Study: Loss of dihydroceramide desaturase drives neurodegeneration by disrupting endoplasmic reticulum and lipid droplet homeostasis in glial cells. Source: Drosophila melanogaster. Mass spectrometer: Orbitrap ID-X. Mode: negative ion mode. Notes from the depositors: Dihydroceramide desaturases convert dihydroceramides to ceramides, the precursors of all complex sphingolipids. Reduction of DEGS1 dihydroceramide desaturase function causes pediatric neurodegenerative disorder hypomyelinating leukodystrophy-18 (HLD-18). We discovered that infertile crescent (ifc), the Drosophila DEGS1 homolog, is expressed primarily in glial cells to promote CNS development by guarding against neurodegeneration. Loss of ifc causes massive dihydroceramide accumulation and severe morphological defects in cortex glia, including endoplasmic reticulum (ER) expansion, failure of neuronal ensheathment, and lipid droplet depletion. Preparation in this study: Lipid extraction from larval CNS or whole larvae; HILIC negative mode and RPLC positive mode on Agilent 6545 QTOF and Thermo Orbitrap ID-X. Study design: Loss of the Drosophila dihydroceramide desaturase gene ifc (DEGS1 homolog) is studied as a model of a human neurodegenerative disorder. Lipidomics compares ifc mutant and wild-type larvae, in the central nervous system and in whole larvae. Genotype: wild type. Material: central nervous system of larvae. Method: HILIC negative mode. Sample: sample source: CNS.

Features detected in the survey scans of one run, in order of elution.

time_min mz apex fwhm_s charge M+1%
4.56 165.040 2.0e3 19 - -
4.56 147.056 2.0e3 60 - -
4.56 143.071 1.9e3 28 - -
4.59 116.070 1.3e4 15 - -
4.59 238.021 5.3e3 13 - -
4.59 137.035 4.3e3 28 - -
4.59 108.020 3.8e3 30 - -
4.59 144.020 2.9e3 24 - -
4.59 103.015 2.3e3 23 - -
4.59 105.936 2.0e3 15 - -
4.59 144.066 1.9e3 24 - -
4.62 127.051 3.0e3 17 - -
4.62 356.976 1.9e3 11 - -
4.62 110.940 1.9e3 26 - -
4.66 175.021 5.0e3 8 - -
4.66 132.030 2.8e3 24 - -
4.69 83.024 8.6e3 17 - -
4.69 114.054 4.9e3 11 - -
4.69 173.495 4.8e3 28 - -
4.69 139.051 3.6e3 28 - -
4.69 146.046 2.6e3 9 - -
4.72 142.051 5.1e3 13 - -
4.72 109.041 5.0e3 17 - -
4.72 111.056 3.4e3 26 - -
4.72 115.059 3.4e3 9 - -
4.72 115.051 3.1e3 9 - -
4.72 123.056 2.7e3 7 - -
4.72 135.020 2.0e3 55 - -
4.72 146.036 1.7e3 8 - -
4.75 114.936 2.1e4 83 - -
4.75 159.031 7.4e3 11 - -
4.75 283.259 7.3e3 13 - -
4.75 87.045 5.0e3 55 - -
4.75 117.019 4.6e3 45 - -
4.75 148.051 4.0e3 53 - -
4.75 171.103 3.5e3 28 - -
4.75 122.906 3.1e3 15 - -
4.75 93.035 2.8e3 28 - -
4.75 153.030 2.7e3 17 - -
4.75 71.014 2.6e3 9 - -
4.75 100.040 2.5e3 11 - -
4.75 158.082 2.0e3 32 - -
4.78 179.056 8.1e3 7 - -
4.78 125.900 5.8e3 15 - -
4.78 136.051 4.7e3 13 - -
4.78 155.046 4.2e3 24 - -
4.78 142.041 3.7e3 32 - -
4.78 105.936 3.4e3 36 - -
4.78 174.956 3.2e3 9 - -
4.78 115.040 2.8e3 15 - -
4.78 122.025 2.6e3 51 - -
4.78 135.056 2.6e3 85 - -
4.78 215.033 2.5e3 15 - -
4.78 73.029 2.3e3 11 - -
4.78 127.897 2.3e3 45 - -
4.78 86.025 2.2e3 17 - -
4.78 145.051 1.9e3 42 - -
4.81 89.024 2.0e4 58 - -
4.81 242.052 1.5e4 11 - -
4.81 143.035 8.2e3 19 - -
4.81 283.030 6.7e3 13 - -
4.81 113.024 6.7e3 15 - -
4.81 161.046 4.6e3 11 - -
4.81 110.025 4.1e3 17 - -
4.81 367.105 3.5e3 9 - -
4.81 153.017 2.9e3 11 - -
4.81 119.035 2.5e3 23 - -
4.84 101.024 9.8e3 34 - -
4.84 122.907 9.4e3 9 - -
4.84 361.007 7.2e3 13 - -
4.84 128.034 6.6e3 17 - -
4.84 142.051 4.7e3 15 - -
4.84 132.057 3.2e3 53 - -
4.84 115.051 3.0e3 13 - -
4.84 139.051 2.9e3 11 - -
4.84 136.040 2.9e3 28 - -
4.84 91.040 2.5e3 9 - -
4.84 160.025 2.5e3 32 - -
4.84 112.040 2.3e3 23 - -
4.84 110.940 2.1e3 13 - -
4.84 117.056 1.8e3 19 - -
4.87 141.030 5.4e3 41 - -
4.87 118.041 4.4e3 17 - -
4.87 115.076 2.3e3 36 - -
4.87 146.046 2.3e3 21 - -
4.87 86.025 2.1e3 13 - -
4.90 116.928 2.2e4 55 - -
4.90 255.229 1.3e4 15 - -
4.90 154.947 1.0e4 8 - -
4.90 110.985 3.7e3 8 - -
4.90 112.004 3.5e3 59 - -
4.90 81.046 3.0e3 23 - -
4.90 123.020 2.0e3 49 - -
4.90 146.036 1.9e3 17 - -
4.94 94.013 4.0e3 11 - -
4.94 100.040 2.1e3 17 - -
4.97 78.959 3.0e3 15 - -
4.97 117.030 2.4e3 28 - -
4.97 110.036 2.2e3 17 - -
4.97 117.928 1.9e3 11 - -
4.97 155.036 1.7e3 34 - -
5.00 110.985 7.0e3 11 - -
5.00 120.057 3.9e3 21 - -
5.00 73.029 2.7e3 13 - -
5.00 115.051 2.7e3 13 - -
5.00 77.014 1.9e3 55 - -
5.03 143.108 3.1e3 13 - -
5.03 99.926 2.9e3 11 - -
5.03 259.094 2.8e3 11 - -
5.03 101.061 2.4e3 28 - -
5.06 169.098 6.6e3 51 - -
5.06 125.899 5.4e3 75 - -
5.06 136.051 4.8e3 10 - -
5.06 135.045 4.6e3 15 - -
5.06 174.957 4.3e3 27 - -
5.06 139.051 4.1e3 17 - -
5.06 103.015 2.6e3 40 - -
5.06 117.046 2.5e3 34 - -
5.06 154.942 2.2e3 8 - -
5.06 87.003 2.2e3 17 - -
5.06 86.025 2.0e3 8 - -
5.06 138.987 1.7e3 23 - -
5.10 98.025 2.1e4 21 - -
5.10 157.052 1.4e4 15 - -
5.10 181.070 1.1e4 9 - -
5.10 99.019 7.3e3 15 - -
5.10 132.020 6.1e3 47 - -
5.10 159.031 5.4e3 30 - -
5.10 180.064 4.8e3 11 - -
5.10 154.026 4.6e3 26 - -
5.10 98.967 3.8e3 21 - -
5.10 144.057 3.7e3 21 - -
5.10 130.051 3.7e3 19 - -
5.10 163.040 3.7e3 9 - -
5.10 124.040 3.6e3 28 - -
5.10 156.041 3.4e3 10 - -
5.10 122.036 3.3e3 51 - -
5.10 85.004 3.1e3 40 - -
5.10 112.040 2.7e3 23 - -
5.10 257.925 2.2e3 40 - -
5.10 146.025 2.2e3 41 - -
5.10 107.050 2.2e3 17 - -
5.10 160.025 2.2e3 19 - -
5.10 134.036 2.1e3 26 - -
5.10 354.032 1.9e3 8 - -
5.10 440.873 1.9e3 28 - -
5.10 84.020 1.8e3 42 - -
5.13 202.049 1.6e4 11 - -
5.13 391.155 5.3e3 9 - -
5.13 155.046 4.7e3 19 - -
5.13 158.036 3.3e3 9 - -
5.13 119.050 3.2e3 13 - -
5.13 142.041 3.1e3 8 - -
5.13 123.056 2.7e3 23 - -
5.13 242.961 1.8e3 21 - -
5.13 129.038 1.8e3 21 - -
5.16 245.078 1.3e4 11 - -
5.16 198.954 9.8e3 34 - -
5.16 181.072 7.0e3 15 - -
5.16 173.494 5.0e3 45 - -
5.16 142.051 4.8e3 36 - -
5.16 137.940 3.6e3 23 - -
5.16 187.109 3.2e3 8 - -
5.16 199.170 3.0e3 49 - -
5.16 105.046 2.9e3 11 - -
5.16 100.040 2.5e3 15 - -
5.16 146.046 2.2e3 17 - -
5.16 146.036 2.0e3 11 - -
5.16 177.040 1.8e3 13 - -
5.16 352.064 1.7e3 47 - -
5.19 164.039 2.1e4 9 1 5
5.19 255.229 1.3e4 15 - -
5.19 136.051 6.1e3 36 - -
5.19 161.045 3.8e3 9 - -
5.19 197.958 2.5e3 34 - -
5.19 104.035 1.9e3 28 - -
5.22 283.259 1.0e4 17 - -
5.22 109.041 4.7e3 40 - -
5.22 111.056 3.4e3 30 - -
5.22 160.051 1.8e3 85 - -
5.25 171.067 4.3e3 28 - -
5.25 129.056 3.8e3 21 - -
5.25 137.035 3.6e3 9 - -
5.25 277.932 2.1e3 23 - -
5.28 89.024 1.8e4 38 - -
5.28 161.045 1.1e4 13 - -
5.28 154.026 4.8e3 13 - -
5.28 115.040 3.7e3 13 - -
5.28 91.040 3.4e3 17 - -
5.28 81.046 2.8e3 13 - -
5.28 298.914 2.7e3 32 - -
5.28 320.092 2.5e3 9 - -
5.28 135.943 2.3e3 47 - -
5.28 380.906 1.9e3 17 - -
5.28 220.936 1.8e3 34 - -
5.32 350.049 1.1e4 11 1 10
5.32 164.072 3.7e3 49 - -
5.32 144.975 3.4e3 8 - -
5.32 75.009 3.4e3 11 - -
5.32 159.066 2.5e3 15 - -
5.32 143.107 2.4e3 9 - -
5.32 109.942 2.2e3 23 - -
5.32 108.045 1.7e3 19 - -
5.35 199.804 1.3e4 11 - -
5.35 172.958 1.2e4 23 - -
5.35 85.029 4.0e3 23 - -
5.35 118.041 3.7e3 25 - -
5.35 94.030 2.7e3 27 - -
5.35 168.020 1.9e3 204 - -
5.38 124.005 1.3e4 6 - -
5.38 157.052 1.2e4 10 - -
5.38 92.025 9.9e3 106 - -
5.38 283.259 6.6e3 23 - -
5.38 137.940 5.4e3 23 - -
5.38 105.936 3.5e3 9 - -
5.38 171.103 3.3e3 64 - -
5.38 96.960 3.3e3 47 - -
5.38 142.041 3.2e3 15 - -
5.38 96.985 2.0e3 32 - -
5.38 166.957 1.8e3 23 - -
5.41 112.984 8.4e3 44 - -
5.41 134.893 7.4e3 9 - -
5.41 133.041 5.5e3 30 - -
5.41 132.020 5.4e3 55 - -
5.41 94.013 5.1e3 58 - -
5.41 135.045 4.8e3 17 - -
5.41 137.035 4.2e3 15 - -
5.41 132.868 4.0e3 8 - -
5.41 110.025 3.8e3 36 - -
5.41 144.020 3.8e3 36 - -
5.41 162.031 3.7e3 25 - -
5.41 196.064 3.6e3 17 - -
5.41 129.019 3.5e3 13 - -
5.41 158.036 3.5e3 36 - -
5.41 132.057 3.0e3 39 - -
5.41 98.967 2.6e3 21 - -
5.41 87.003 2.1e3 11 - -
5.41 144.066 2.1e3 30 - -
5.41 162.067 2.1e3 44 - -
5.41 82.041 1.7e3 23 - -
5.44 155.046 4.6e3 17 - -
5.44 107.050 1.7e3 10 - -
5.47 271.004 1.4e4 9 - -
5.47 249.022 1.2e4 8 - -
5.47 99.019 7.8e3 28 - -
5.47 143.035 4.5e3 23 - -
5.47 120.057 4.0e3 11 - -
5.47 87.045 3.7e3 9 - -
5.47 79.957 3.0e3 9 - -
5.47 401.947 3.0e3 11 - -
5.47 100.040 2.3e3 11 - -
5.47 207.990 2.2e3 11 - -
5.51 135.945 1.6e4 51 - -
5.51 335.095 7.1e3 13 - -
5.51 125.035 4.5e3 11 - -
5.51 297.973 4.1e3 13 - -
5.51 164.000 3.5e3 13 - -
5.51 115.051 3.0e3 17 - -
5.51 93.035 2.5e3 25 - -
5.51 185.082 1.8e3 15 - -
5.54 130.051 4.8e3 28 - -
5.54 142.041 3.2e3 15 - -
5.54 107.934 1.9e3 66 - -
5.57 113.035 1.8e4 23 - -
5.57 162.982 3.4e3 53 - -
5.57 129.056 3.0e3 21 - -
5.57 160.015 1.8e3 25 - -
5.60 118.050 1.5e4 15 - -
5.60 159.031 6.2e3 25 - -
5.60 144.975 3.7e3 21 - -
5.60 124.040 3.0e3 13 - -
5.60 127.897 2.9e3 30 - -
5.60 81.046 2.8e3 15 - -
5.60 156.041 2.8e3 11 - -
5.60 123.056 2.6e3 23 - -
5.60 101.061 2.3e3 17 - -
5.60 205.072 2.3e3 23 - -
5.60 176.046 2.2e3 64 - -
5.60 109.942 2.1e3 24 - -
5.63 100.986 9.0e3 122 - -
5.63 110.025 4.0e3 10 - -
5.63 232.925 3.9e3 17 - -
5.63 145.050 3.5e3 17 - -
5.63 111.056 3.2e3 8 - -
5.63 85.004 3.0e3 15 - -
5.63 292.016 2.9e3 10 - -
5.63 217.021 2.7e3 30 - -
5.63 112.004 2.6e3 15 - -
5.63 150.056 2.4e3 55 - -
5.63 103.015 2.2e3 15 - -
5.66 96.977 9.9e3 25 - -
5.66 170.997 5.2e3 75 - -
5.66 154.026 4.6e3 28 - -
5.66 91.040 3.8e3 30 - -
5.66 139.051 3.6e3 38 - -
5.66 160.025 3.3e3 40 - -
5.66 153.030 2.9e3 13 - -
5.66 249.055 2.9e3 6 - -
5.66 123.020 2.1e3 11 - -
5.66 146.025 1.8e3 13 - -
5.66 78.959 1.7e3 32 - -
5.70 172.958 2.1e4 10 - -
5.70 95.980 1.6e4 101 - -
5.70 235.954 1.3e4 17 - -
5.70 111.020 5.8e3 47 - -
5.70 157.123 5.6e3 27 - -
5.70 142.051 5.5e3 11 - -
5.70 143.035 4.9e3 15 - -
5.70 155.046 4.7e3 23 - -
5.70 120.057 4.7e3 45 - -
5.70 368.038 4.1e3 9 - -
5.70 115.051 3.5e3 13 - -
5.70 148.051 3.3e3 8 - -
5.70 154.944 3.2e3 21 - -
5.70 100.040 3.1e3 24 - -
5.70 124.040 2.9e3 17 - -
5.70 132.030 2.8e3 61 - -
5.70 117.046 2.0e3 19 - -
5.70 120.020 1.9e3 17 - -
5.73 125.035 5.2e3 35 - -
5.73 132.929 3.9e3 34 - -
5.73 162.031 3.9e3 21 - -
5.73 136.040 3.2e3 36 - -
5.73 115.040 2.7e3 19 - -
5.73 154.942 2.5e3 44 - -
5.73 74.991 1.9e3 38 - -
5.73 155.947 1.8e3 15 - -
5.76 135.045 5.4e3 8 - -
5.76 110.025 3.6e3 9 - -
5.76 144.066 3.3e3 11 - -
5.76 242.052 3.0e3 25 - -
5.76 179.056 2.6e3 13 - -
5.76 127.015 2.1e3 51 - -
5.76 361.008 1.9e3 11 - -
5.76 71.014 1.7e3 11 - -
5.79 102.056 1.2e4 21 - -
5.79 189.059 6.2e3 9 - -
5.79 174.956 5.5e3 30 - -
5.79 156.946 4.3e3 94 - -
5.79 127.051 3.6e3 28 - -
5.79 113.024 3.1e3 28 - -
5.79 105.046 2.7e3 25 - -
5.79 86.025 2.5e3 17 - -
5.79 165.030 2.4e3 22 - -
5.79 115.076 1.9e3 49 - -
5.79 327.309 1.8e3 74 - -
5.82 110.036 2.0e3 45 - -
5.85 144.066 8.5e3 9 - -
5.85 73.029 2.9e3 21 - -
5.85 170.046 2.7e3 9 - -
5.85 147.043 2.7e3 7 - -
5.85 123.056 2.6e3 9 - -
5.85 146.039 2.6e3 7 - -
5.85 134.036 2.3e3 47 - -
5.85 101.061 2.1e3 9 - -
5.88 188.054 2.2e4 13 - -
5.88 152.534 1.6e4 7 2 17
5.88 157.052 1.3e4 19 - -
5.88 102.055 1.1e4 9 - -
5.88 613.162 1.0e4 7 - -
5.88 147.048 9.5e3 13 - -
5.88 337.063 6.2e3 11 - -
5.88 146.042 6.1e3 13 - -
5.88 357.134 5.9e3 11 - -
5.88 146.041 5.7e3 9 - -
5.88 75.009 5.0e3 33 - -
5.88 146.036 3.9e3 9 - -
5.88 188.052 3.5e3 6 - -
5.88 110.025 3.4e3 31 - -
5.88 250.020 3.3e3 9 - -
5.88 143.108 2.9e3 49 - -
5.88 115.051 2.9e3 11 - -
5.88 144.020 2.7e3 13 - -
5.88 327.997 2.6e3 9 - -
5.88 306.063 2.5e3 7 - -
5.88 117.046 2.1e3 22 - -
5.88 108.045 1.9e3 39 - -
5.88 96.960 1.9e3 9 - -
5.91 328.058 1.6e4 11 - -
5.91 275.089 1.4e4 7 1 13
5.91 117.018 1.1e4 7 - -
5.91 475.113 7.6e3 9 - -
5.91 159.031 7.1e3 19 - -
5.91 635.144 6.4e3 9 - -
5.91 272.089 5.2e3 9 - -
5.91 102.020 4.7e3 26 - -
5.91 129.019 4.5e3 13 - -
5.91 497.095 4.4e3 9 - -
5.91 142.051 4.2e3 16 - -
5.91 118.041 4.2e3 26 - -
5.91 111.056 3.1e3 42 - -
5.91 231.062 3.1e3 5 - -
5.91 156.041 3.0e3 15 - -
5.91 168.026 2.9e3 15 - -
5.91 320.011 2.9e3 11 - -
5.91 153.030 2.7e3 20 - -
5.91 98.967 2.6e3 15 - -
5.91 158.082 2.0e3 66 - -
5.91 82.041 1.9e3 33 - -
5.91 76.519 1.9e3 7 - -
